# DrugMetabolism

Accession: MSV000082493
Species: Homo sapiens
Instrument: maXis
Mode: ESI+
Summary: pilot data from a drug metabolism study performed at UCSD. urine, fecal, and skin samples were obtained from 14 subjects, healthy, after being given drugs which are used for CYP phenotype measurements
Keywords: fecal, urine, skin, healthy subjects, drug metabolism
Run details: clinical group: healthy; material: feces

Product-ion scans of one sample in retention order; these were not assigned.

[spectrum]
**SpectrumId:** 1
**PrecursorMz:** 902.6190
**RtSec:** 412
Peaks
    902.6203=100
    900.6517=7
    900.5460=5
    900.1503=14
    899.9225=7
    899.6061=6
    889.4435=8
    887.1976=6
    882.1497=6
    822.0726=7
    812.1305=6
    795.5467=7
    780.2043=7
    778.1150=5
    700.1710=6
    569.0397=6
    551.1133=6
    523.4680=6
    439.1773=6
    421.0321=10
    403.2826=6
    383.1689=8
    277.1295=5
    257.0554=7
    230.9768=5
    206.1461=8
    175.1285=7
    117.0888=5

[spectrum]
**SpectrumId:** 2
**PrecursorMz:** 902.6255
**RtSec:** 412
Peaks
    902.6252=100
    900.1421=9
    899.1231=7
    889.5874=6
    822.7701=4
    765.5422=7
    734.4890=6
    621.4155=6
    549.0443=4
    512.7434=5
    503.0356=6
    489.7910=4
    478.7493=5
    409.7964=7
    407.2177=8
    403.2847=12
    377.2822=7
    377.1572=5
    331.1992=6
    313.1918=4
    290.7184=7
    261.1510=4
    259.0375=6
    235.1730=8
    215.1670=8
    186.1220=6
    175.1318=4
    157.1193=8

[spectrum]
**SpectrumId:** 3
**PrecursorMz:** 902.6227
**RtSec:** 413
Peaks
    902.6252=100
    900.3577=7
    900.2504=6
    900.1513=6
    900.0176=5
    883.0355=8
    835.9934=5
    796.1338=5
    759.7764=5
    743.1224=8
    742.9686=5
    716.6464=5
    639.5442=5
    617.1053=5
    606.8891=5
    539.2733=6
    387.2306=6
    371.2336=5
    331.2105=5
    325.8878=5
    319.6766=5
    293.7040=5
    273.2154=5
    261.0208=5
    241.0028=4
    217.1778=6
    133.0857=5
    99.0822=6

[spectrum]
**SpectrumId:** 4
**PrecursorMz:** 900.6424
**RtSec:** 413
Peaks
    900.6383=100
    897.6042=74
    882.2682=66
    860.2900=89
    855.4620=53
    853.5269=58
    842.0319=61
    835.1053=71
    796.5213=55
    740.6872=53
    663.0612=63
    621.4095=53
    577.5381=53
    563.3802=66
    561.5024=71
    521.1783=61
    520.1360=53
    505.3542=66
    402.9212=55
    384.2005=53
    377.2751=55
    373.0948=61
    359.0139=58
    357.0728=50
    300.0780=53
    282.1249=63
    241.0900=58
    181.0310=58

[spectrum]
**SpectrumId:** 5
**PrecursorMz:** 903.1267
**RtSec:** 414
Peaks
    903.1259=100
    901.6094=6
    900.6549=4
    900.4969=5
    900.1243=9
    825.0317=5
    737.5031=5
    719.4593=5
    704.7274=5
    679.4534=4
    651.9778=5
    625.8593=3
    621.4340=7
    549.4783=4
    519.1624=3
    454.2154=3
    425.1422=3
    388.2652=6
    387.2288=5
    302.2025=3
    273.1945=5
    244.1692=5
    233.1689=3
    201.0118=4
    186.1313=5
    175.1358=4
    117.9567=5
    99.0406=5

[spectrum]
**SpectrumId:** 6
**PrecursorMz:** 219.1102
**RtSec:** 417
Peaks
    217.1051=100
    199.0256=23
    197.9593=18
    177.9811=18
    176.9513=49
    171.9497=20
    169.1160=20
    169.0721=22
    156.9273=23
    155.9342=18
    155.0520=15
    153.9337=63
    152.0575=26
    151.0970=17
    150.0477=24
    135.9241=59
    130.9949=25
    127.0007=27
    105.0691=21
    103.9722=24
    95.0799=25

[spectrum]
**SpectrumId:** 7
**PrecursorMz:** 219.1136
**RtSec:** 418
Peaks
    217.1039=100
    204.0703=33
    198.0495=24
    187.9613=30
    171.9435=33
    167.0067=24
    160.9649=80
    159.0855=27
    158.1017=22
    157.0157=41
    155.9347=21
    153.9369=33
    150.0940=34
    142.9982=35
    137.9178=56
    135.9274=68
    116.9835=28

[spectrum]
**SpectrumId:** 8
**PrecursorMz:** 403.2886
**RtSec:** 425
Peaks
    403.2828=100
    401.2662=14
    393.9831=5
    390.2849=5
    387.9978=9
    386.9945=5
    379.0022=24
    378.0048=20
    376.9991=6
    368.9883=7
    361.0064=5
    357.9922=6
    353.8331=7
    346.0027=8
    332.8821=6
    327.9922=9
    313.9544=7
    306.9837=8
    304.9238=5
    295.9830=8
    294.9796=5
    191.0065=8
    163.0743=24
    161.9658=11
    154.9643=6
    151.9858=6
    135.1109=6
    131.0609=5

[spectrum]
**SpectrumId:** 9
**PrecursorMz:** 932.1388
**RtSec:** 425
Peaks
    932.1475=100
    930.6290=8
    930.0570=7
    929.6827=11
    929.1766=9
    922.0151=8
    920.6248=6
    881.9470=8
    838.9500=6
    671.9904=6
    612.9183=7
    549.4896=6
    545.3646=6
    447.2920=5
    429.1022=6
    417.1181=5
    360.7476=8
    355.0694=7
    346.8553=6
    329.1005=6
    313.1691=6
    293.2043=8
    233.1703=10
    224.9444=6
    223.0970=7
    175.1266=5
    101.0915=8
    98.0639=7

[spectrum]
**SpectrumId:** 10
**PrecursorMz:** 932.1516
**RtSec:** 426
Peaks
    932.1429=100
    930.1750=11
    929.7249=12
    929.6726=20
    929.2122=5
    929.1487=11
    899.1904=4
    882.8625=4
    881.5880=4
    853.5893=4
    795.5083=4
    779.3277=4
    737.4955=5
    713.5029=4
    679.4659=4
    609.4630=5
    564.8185=4
    461.7775=4
    447.8476=4
    439.2149=4
    407.3224=5
    362.7475=5
    323.8983=4
    322.2281=4
    285.0736=4
    273.1910=4
    233.1800=4
    160.9834=4

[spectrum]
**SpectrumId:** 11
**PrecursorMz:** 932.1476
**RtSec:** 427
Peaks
    932.1456=100
    930.1719=8
    930.1333=4
    929.6608=14
    929.1537=18
    922.6583=5
    856.6033=5
    852.0062=6
    827.5647=6
    737.5118=7
    679.4485=5
    580.4210=5
    475.0461=4
    439.2230=5
    423.1090=5
    404.2603=4
    403.2793=4
    361.2509=4
    350.1841=5
    333.1201=4
    331.2319=6
    322.2193=5
    278.9215=4
    264.1782=5
    244.1755=4
    193.0840=5
    186.1275=5
    175.1374=5

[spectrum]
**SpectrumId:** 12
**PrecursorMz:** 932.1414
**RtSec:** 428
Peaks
    932.1434=100
    930.1766=22
    929.6807=15
    929.1658=24
    916.4640=7
    905.5907=6
    870.3675=8
    869.0439=8
    849.2684=8
    829.4802=7
    795.5408=7
    762.5912=8
    739.0414=8
    679.4672=9
    658.4667=7
    537.1570=6
    436.4196=7
    387.1811=7
    371.2348=7
    348.2079=16
    296.9760=7
    289.0372=7
    264.1882=7
    244.1700=8
    235.1618=11
    210.9690=8
    195.0933=9
    193.0209=6
